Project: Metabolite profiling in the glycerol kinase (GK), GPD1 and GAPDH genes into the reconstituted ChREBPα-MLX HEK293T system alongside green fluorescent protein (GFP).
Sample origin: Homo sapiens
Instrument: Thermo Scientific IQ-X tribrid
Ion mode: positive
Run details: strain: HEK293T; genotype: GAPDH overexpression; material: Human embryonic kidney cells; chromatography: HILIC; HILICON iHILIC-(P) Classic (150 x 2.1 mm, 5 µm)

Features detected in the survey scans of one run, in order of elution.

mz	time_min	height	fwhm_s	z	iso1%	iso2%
180.102	4.88	3.0e5	9	1	11	-
174.113	4.88	2.1e5	9	-	-	-
258.109	4.88	1.6e5	12	1	18	-
158.027	4.88	7.3e4	19	-	-	-
146.027	4.88	6.8e4	15	-	-	-
161.092	4.88	4.1e4	20	-	-	-
115.087	4.88	4.0e4	8	-	-	-
84.081	4.90	1.2e5	8	-	-	-
198.059	4.90	1.0e5	8	-	-	-
232.118	4.93	4.1e5	12	1	10	-
194.085	4.93	3.6e5	38	-	-	-
129.102	4.93	3.2e5	9	-	-	-
213.124	4.93	2.8e5	15	-	-	-
222.149	4.93	9.1e4	8	-	-	-
601.335	4.93	6.9e4	23	-	-	-
133.043	4.93	6.8e4	6	-	-	-
514.313	4.93	6.7e4	11	-	-	-
237.124	4.93	5.1e4	22	-	-	-
159.113	4.95	2.9e5	8	-	-	-
256.097	4.95	2.1e5	9	-	-	-
978.319	4.95	1.1e5	9	-	-	-
760.584	4.95	1.0e5	12	-	-	-
298.115	4.95	1.0e5	8	-	-	-
270.145	4.95	8.4e4	17	-	-	-
350.193	4.95	7.1e4	8	-	-	-
786.601	4.95	6.5e4	9	-	-	-
170.093	4.95	5.5e4	8	-	-	-
306.264	4.95	4.9e4	31	-	-	-
370.201	4.98	3.1e5	8	-	-	-
424.127	4.98	5.6e4	6	-	-	-
184.074	4.98	5.4e4	26	-	-	-
177.058	4.98	4.9e4	9	-	-	-
84.045	5.00	3.5e5	9	-	-	-
288.192	5.00	2.5e5	15	-	-	-
87.094	5.00	1.8e5	9	-	-	-
400.175	5.00	1.3e5	8	-	-	-
176.140	5.00	1.3e5	12	-	-	-
132.503	5.00	9.2e4	9	-	-	-
144.066	5.00	8.5e4	8	-	-	-
131.703	5.00	8.3e4	8	-	-	-
183.113	5.00	5.5e4	8	-	-	-
389.203	5.00	5.1e4	6	-	-	-
482.406	5.00	4.9e4	12	-	-	-
137.046	5.03	3.7e5	9	-	-	-
456.416	5.03	2.4e5	6	-	-	-
307.044	5.03	2.2e5	6	-	-	-
118.096	5.03	1.2e5	11	-	-	-
269.088	5.03	1.2e5	9	-	-	-
131.053	5.03	1.0e5	9	-	-	-
132.090	5.03	9.1e4	8	-	-	-
132.086	5.03	6.6e4	9	-	-	-
210.080	5.03	6.0e4	9	-	-	-
80.050	5.03	4.7e4	9	-	-	-
147.113	5.03	4.5e4	31	-	-	-
75.032	5.03	3.9e4	8	-	-	-
156.042	5.08	4.9e5	9	-	-	-
257.148	5.08	3.0e5	9	-	-	-
273.121	5.08	2.3e5	6	-	-	-
243.171	5.08	1.9e5	11	-	-	-
118.099	5.08	1.7e5	9	-	-	-
118.075	5.08	1.5e5	8	-	-	-
192.066	5.08	1.1e5	12	-	-	-
118.104	5.08	5.5e4	6	-	-	-
209.092	5.10	4.0e5	14	-	-	-
236.163	5.10	1.4e5	8	-	-	-
140.068	5.10	1.4e5	6	-	-	-
117.749	5.10	1.2e5	11	-	-	-
204.109	5.16	6.9e5	9	-	-	-
204.147	5.16	2.2e5	8	-	-	-
204.102	5.16	1.5e5	11	-	-	-
182.191	5.16	4.9e4	11	-	-	-
130.086	5.18	5.9e5	8	-	-	-
303.192	5.18	2.7e5	8	-	-	-
144.102	5.18	2.2e5	11	-	-	-
204.894	5.18	1.3e5	9	-	-	-
203.357	5.18	1.1e5	9	-	-	-
102.092	5.18	7.9e4	6	-	-	-
204.141	5.21	3.6e5	11	-	-	-
204.096	5.21	1.5e5	8	-	-	-
221.092	5.21	9.7e4	12	-	-	-
358.163	5.23	1.8e5	8	-	-	-
86.092	5.23	6.9e4	11	-	-	-
115.075	5.26	8.1e4	9	-	-	-
161.092	5.26	8.1e4	29	-	-	-
268.104	5.28	4.7e5	11	-	-	-
306.060	5.28	1.8e5	8	-	-	-
80.050	5.28	1.2e5	11	-	-	-
132.503	5.28	1.2e5	9	-	-	-
295.130	5.28	1.0e5	9	-	-	-
131.703	5.28	1.0e5	12	-	-	-
70.073	5.28	8.6e4	8	-	-	-
100.051	5.28	8.4e4	6	-	-	-
210.079	5.28	8.0e4	14	-	-	-
213.094	5.28	5.9e4	8	-	-	-
732.553	5.28	5.8e4	24	-	-	-
132.092	5.31	1.5e5	9	-	-	-
336.177	5.31	1.3e5	20	-	-	-
86.094	5.33	2.3e5	8	-	-	-
79.042	5.33	4.1e4	12	-	-	-
87.044	5.36	1.3e5	8	-	-	-
353.193	5.36	1.3e5	9	-	-	-
370.234	5.36	5.6e4	17	-	-	-
150.053	5.39	6.3e5	11	-	-	-
150.051	5.39	5.3e5	11	-	-	-
151.058	5.39	4.8e5	6	-	-	-
300.121	5.39	4.3e5	8	-	-	-
222.098	5.39	3.9e5	12	-	-	-
129.066	5.39	1.9e5	20	-	-	-
201.124	5.39	1.8e5	14	-	-	-
320.182	5.39	1.6e5	6	-	-	-
196.097	5.39	1.6e5	8	-	-	-
114.091	5.39	1.5e5	12	-	-	-
253.130	5.39	1.4e5	18	-	-	-
338.139	5.39	1.3e5	6	-	-	-
760.585	5.39	8.7e4	11	-	-	-
226.181	5.39	8.7e4	26	-	-	-
324.129	5.39	7.5e4	8	-	-	-
306.264	5.39	7.1e4	30	-	-	-
105.037	5.39	7.1e4	9	-	-	-
204.009	5.39	5.9e4	9	-	-	-
105.050	5.39	5.4e4	11	-	-	-
275.160	5.39	5.0e4	12	-	-	-
340.133	5.39	4.8e4	26	-	-	-
150.544	5.39	4.8e4	9	-	-	-
150.066	5.41	6.2e5	9	-	-	-
166.053	5.41	4.7e5	11	-	-	-
171.077	5.41	3.2e5	11	-	-	-
102.037	5.41	2.4e5	11	-	-	-
150.068	5.41	2.1e5	8	-	-	-
174.113	5.41	1.9e5	8	-	-	-
150.070	5.41	1.5e5	8	-	-	-
601.335	5.41	1.4e5	15	1	36	-
167.082	5.41	1.4e5	15	-	-	-
212.106	5.41	1.2e5	12	-	-	-
156.077	5.41	9.7e4	17	-	-	-
191.103	5.41	9.5e4	9	-	-	-
202.180	5.41	8.8e4	23	-	-	-
143.082	5.41	8.4e4	14	-	-	-
371.149	5.41	7.9e4	8	-	-	-
371.193	5.41	7.8e4	15	-	-	-
288.067	5.41	6.5e4	12	-	-	-
105.052	5.41	6.3e4	9	-	-	-
149.575	5.41	5.3e4	8	-	-	-
294.155	5.41	4.6e4	23	-	-	-
200.238	5.41	4.5e4	6	-	-	-
194.085	5.44	6.4e5	17	1	8	6
192.102	5.44	5.4e5	8	-	-	-
261.145	5.44	3.4e5	15	1	11	-
298.097	5.44	2.8e5	17	-	-	-
186.076	5.44	2.6e5	28	-	-	-
248.125	5.44	2.5e5	8	-	-	-
190.108	5.44	2.3e5	15	-	-	-
169.097	5.44	2.2e5	9	-	-	-
306.149	5.44	1.9e5	9	-	-	-
227.043	5.44	1.9e5	9	-	-	-
84.044	5.44	1.7e5	6	-	-	-
87.026	5.44	1.7e5	11	-	-	-
393.189	5.44	1.6e5	8	-	-	-
260.053	5.44	1.6e5	15	-	-	-
211.069	5.44	1.6e5	8	-	-	-
228.113	5.44	1.4e5	15	-	-	-
315.167	5.44	1.3e5	8	-	-	-
209.069	5.44	1.3e5	49	-	-	-
194.154	5.44	1.0e5	17	-	-	-
134.031	5.44	1.0e5	11	-	-	-
172.153	5.44	1.0e5	40	-	-	-
182.191	5.44	8.7e4	41	-	-	-
74.060	5.44	8.4e4	15	-	-	-
262.111	5.44	8.1e4	9	-	-	-
284.161	5.44	7.5e4	12	-	-	-
384.055	5.44	6.7e4	9	-	-	-
228.036	5.44	6.7e4	6	-	-	-
115.070	5.44	6.4e4	32	-	-	-
120.048	5.44	6.3e4	6	-	-	-
150.074	5.44	6.0e4	9	-	-	-
226.119	5.44	5.5e4	18	-	-	-
88.022	5.44	5.0e4	40	-	-	-
200.165	5.44	4.8e4	18	-	-	-
138.066	5.44	4.1e4	40	-	-	-
253.119	5.44	4.1e4	21	-	-	-
74.024	5.44	4.1e4	12	-	-	-
142.061	5.44	4.1e4	6	-	-	-
438.379	5.44	4.0e4	21	-	-	-
250.051	5.46	6.2e5	18	1	10	10
232.155	5.46	5.1e5	11	-	-	-
136.062	5.46	3.8e5	23	-	-	-
168.066	5.46	3.6e5	26	-	-	-
102.128	5.46	3.4e5	35	-	-	-
124.087	5.46	2.7e5	35	-	-	-
99.055	5.46	2.2e5	21	-	-	-
88.112	5.46	2.0e5	38	-	-	-
170.081	5.46	1.9e5	9	-	-	-
86.060	5.46	1.9e5	21	-	-	-
74.097	5.46	1.9e5	29	-	-	-
203.103	5.46	1.8e5	20	-	-	-
246.170	5.46	1.8e5	9	-	-	-
231.098	5.46	1.6e5	8	-	-	-
151.055	5.46	1.4e5	9	-	-	-
173.129	5.46	1.4e5	8	-	-	-
332.182	5.46	1.4e5	11	-	-	-
90.091	5.46	1.3e5	38	-	-	-
208.170	5.46	1.3e5	37	-	-	-
234.077	5.46	1.2e5	21	-	-	-
255.109	5.46	1.2e5	8	-	-	-
100.112	5.46	1.2e5	24	-	-	-
352.093	5.46	1.1e5	15	-	-	-
189.123	5.46	1.1e5	14	-	-	-
95.060	5.46	1.0e5	41	-	-	-
182.081	5.46	9.7e4	12	-	-	-
158.154	5.46	9.6e4	40	-	-	-
401.251	5.46	9.6e4	8	-	-	-
88.076	5.46	9.5e4	38	-	-	-
310.176	5.46	9.1e4	24	-	-	-
207.124	5.46	9.0e4	26	-	-	-
237.124	5.46	8.9e4	26	-	-	-
310.202	5.46	8.5e4	18	-	-	-
334.082	5.46	8.5e4	11	-	-	-
227.103	5.46	8.4e4	15	-	-	-
501.055	5.46	8.2e4	18	-	-	-
136.043	5.46	8.0e4	21	-	-	-
270.145	5.46	7.9e4	26	-	-	-
242.158	5.46	7.9e4	20	-	-	-
378.134	5.46	7.5e4	6	-	-	-
112.087	5.46	7.5e4	14	-	-	-
371.316	5.46	7.4e4	40	-	-	-
365.208	5.46	7.4e4	18	-	-	-
120.102	5.46	7.0e4	26	-	-	-
221.114	5.46	6.8e4	12	-	-	-
341.183	5.46	6.6e4	23	-	-	-
229.097	5.46	6.6e4	18	-	-	-
733.997	5.46	6.2e4	26	-	-	-
114.055	5.46	6.1e4	41	-	-	-
195.123	5.46	6.0e4	24	-	-	-
244.080	5.46	6.0e4	11	-	-	-
224.113	5.46	6.0e4	9	-	-	-
260.186	5.46	5.6e4	23	-	-	-
230.140	5.46	5.6e4	9	-	-	-
165.114	5.46	5.4e4	17	-	-	-
660.064	5.46	5.4e4	18	-	-	-
239.149	5.46	5.3e4	11	-	-	-
188.176	5.46	5.3e4	21	-	-	-
186.088	5.46	5.1e4	14	-	-	-
117.102	5.46	5.1e4	17	-	-	-
400.245	5.46	5.0e4	17	-	-	-
200.184	5.46	4.4e4	41	-	-	-
82.053	5.46	4.4e4	40	-	-	-
127.087	5.46	4.3e4	12	-	-	-
532.269	5.46	4.1e4	8	-	-	-
383.219	5.46	4.1e4	18	-	-	-
185.092	5.46	4.0e4	20	-	-	-
313.176	5.46	4.0e4	21	-	-	-
274.165	5.46	4.0e4	18	-	-	-
121.084	5.46	4.0e4	24	-	-	-
125.071	5.49	1.2e5	28	-	-	-
244.129	5.49	1.1e5	24	-	-	-
354.133	5.49	1.1e5	9	-	-	-
228.087	5.49	1.1e5	12	-	-	-
252.123	5.49	9.0e4	12	-	-	-
250.082	5.49	6.1e4	14	-	-	-
166.098	5.49	5.7e4	25	-	-	-
228.117	5.49	4.7e4	20	-	-	-
117.066	5.49	4.1e4	18	-	-	-
267.109	5.51	4.2e5	9	1	9	-
312.112	5.51	3.5e5	11	1	13	-
266.056	5.51	1.5e5	15	-	-	-
188.128	5.51	1.1e5	18	-	-	-
212.165	5.51	9.2e4	26	-	-	-
245.150	5.51	7.5e4	18	-	-	-
212.086	5.51	7.4e4	28	-	-	-
240.123	5.51	6.1e4	8	-	-	-
735.994	5.51	4.1e4	35	-	-	-
227.064	5.54	2.6e5	9	-	-	-
119.016	5.54	2.3e5	17	-	-	-
413.143	5.54	1.0e5	9	-	-	-
151.097	5.54	4.3e4	28	-	-	-
182.118	5.54	4.0e4	6	-	-	-
282.049	5.56	1.9e5	9	-	-	-
201.087	5.56	1.1e5	12	-	-	-
163.072	5.56	1.1e5	9	-	-	-
409.173	5.56	9.4e4	8	-	-	-
76.039	5.56	9.1e4	15	-	-	-
177.076	5.56	5.4e4	11	-	-	-
112.039	5.56	4.6e4	12	-	-	-
145.061	5.56	4.2e4	8	-	-	-
192.087	5.56	4.1e4	23	-	-	-
187.072	5.59	3.5e5	11	-	-	-
174.124	5.59	3.1e5	9	-	-	-
127.123	5.59	2.4e5	9	-	-	-
175.087	5.59	2.4e5	11	-	-	-
158.084	5.59	2.0e5	9	-	-	-
157.076	5.59	1.3e5	11	-	-	-
295.129	5.59	1.2e5	9	-	-	-
487.179	5.59	8.6e4	8	-	-	-
144.081	5.59	8.2e4	11	-	-	-
327.167	5.59	8.0e4	25	-	-	-
345.177	5.59	7.5e4	15	-	-	-
673.341	5.59	7.2e4	9	-	-	-
230.114	5.59	6.9e4	29	-	-	-
458.154	5.59	6.6e4	15	-	-	-
132.066	5.59	5.5e4	38	-	-	-
455.181	5.59	5.2e4	6	-	-	-
158.060	5.59	5.1e4	9	-	-	-
201.066	5.59	4.7e4	8	-	-	-
658.068	5.59	4.6e4	14	-	-	-
149.024	5.59	4.4e4	31	-	-	-
221.092	5.61	5.9e5	12	-	-	-
285.120	5.61	3.3e5	9	-	-	-
245.077	5.61	2.6e5	9	-	-	-
239.139	5.61	2.5e5	31	1	15	-
146.060	5.61	2.4e5	12	-	-	-
132.081	5.61	2.0e5	11	-	-	-
206.095	5.61	1.8e5	11	-	-	-
130.065	5.61	1.7e5	12	-	-	-
219.077	5.61	1.4e5	11	-	-	-
409.188	5.61	1.1e5	8	-	-	-
227.114	5.61	9.4e4	9	-	-	-
281.009	5.61	9.3e4	11	-	-	-
265.035	5.61	9.0e4	12	-	-	-
209.056	5.61	6.9e4	11	-	-	-
276.119	5.61	6.9e4	9	-	-	-
118.065	5.61	5.8e4	11	-	-	-
283.033	5.61	5.3e4	9	-	-	-
230.093	5.61	5.3e4	8	-	-	-
289.140	5.61	4.6e4	6	-	-	-
257.114	5.61	4.5e4	8	-	-	-
160.076	5.61	4.2e4	9	-	-	-
249.061	5.61	4.1e4	11	-	-	-
262.129	5.64	6.1e5	11	1	11	-
246.109	5.64	2.2e5	8	-	-	-
133.061	5.64	1.9e5	9	-	-	-
227.079	5.64	1.3e5	11	-	-	-
144.066	5.64	1.1e5	43	-	-	-
275.172	5.64	1.1e5	11	-	-	-
126.055	5.64	1.0e5	35	-	-	-
106.050	5.64	8.6e4	11	-	-	-
237.087	5.64	6.7e4	12	-	-	-
174.076	5.64	4.8e4	37	-	-	-
338.343	5.64	4.5e4	23	-	-	-
188.056	5.66	5.3e5	8	1	9	-
139.050	5.66	4.0e5	21	1	8	-
239.106	5.66	3.5e5	9	-	-	-
162.022	5.66	2.0e5	22	-	-	-
169.097	5.66	1.4e5	9	-	-	-
104.073	5.66	1.1e5	5	-	-	-
215.139	5.66	9.7e4	40	-	-	-
148.061	5.66	9.4e4	9	-	-	-
273.049	5.66	6.1e4	8	-	-	-
226.108	5.66	4.5e4	21	-	-	-
132.108	5.66	4.2e4	17	-	-	-
111.055	5.69	3.0e5	12	1	6	5
223.108	5.69	1.5e5	9	-	-	-
196.097	5.69	1.3e5	8	-	-	-
103.050	5.69	5.1e4	8	-	-	-
192.033	5.72	3.6e5	9	1	7	11
152.057	5.72	3.4e5	8	-	-	-
134.081	5.72	8.1e4	20	-	-	-
217.082	5.74	1.7e5	16	-	-	-
181.038	5.74	8.4e4	29	-	-	-
298.023	5.74	6.8e4	13	-	-	-
241.082	5.74	6.3e4	8	-	-	-
308.092	5.74	6.2e4	19	-	-	-
240.098	5.74	5.3e4	8	-	-	-
210.077	5.74	4.5e4	9	-	-	-
166.073	5.77	3.4e5	5	-	-	-
283.051	5.77	6.5e4	25	-	-	-
194.057	5.77	5.0e4	13	-	-	-
232.044	5.77	4.1e4	19	-	-	-
261.091	5.79	1.9e5	9	-	-	-
367.151	5.79	9.6e4	11	-	-	-
270.134	5.79	4.5e4	8	-	-	-
88.064	5.79	4.3e4	22	-	-	-
105.090	5.79	4.2e4	14	-	-	-
112.022	5.79	3.9e4	9	-	-	-
158.027	5.82	6.7e5	11	1	6	4
274.077	5.82	4.1e5	9	1	4	-
179.041	5.82	2.5e5	31	-	-	-
100.022	5.82	1.6e5	11	-	-	-
313.131	5.82	1.1e5	8	-	-	-
273.080	5.82	1.0e5	9	-	-	-
129.102	5.82	7.3e4	9	-	-	-
352.055	5.82	6.0e4	9	-	-	-
164.038	5.82	5.9e4	11	-	-	-
125.000	5.82	5.6e4	17	-	-	-
130.032	5.82	4.8e4	11	-	-	-
354.104	5.82	4.7e4	9	-	-	-
195.048	5.82	4.7e4	11	-	-	-
74.024	5.85	1.8e5	9	-	-	-
112.896	5.85	1.7e5	19	-	-	-
98.984	5.85	1.5e5	9	-	-	-
285.048	5.85	1.0e5	25	-	-	-
121.966	5.85	8.5e4	38	-	-	-
257.050	5.85	6.8e4	9	-	-	-
287.045	5.85	6.8e4	23	-	-	-
81.034	5.85	6.4e4	8	-	-	-
114.893	5.85	6.2e4	17	-	-	-
254.102	5.85	4.0e4	8	-	-	-
188.129	5.85	3.9e4	12	-	-	-
175.058	5.87	5.5e5	8	-	-	-
199.072	5.87	3.1e5	8	-	-	-
235.093	5.87	2.1e5	9	-	-	-
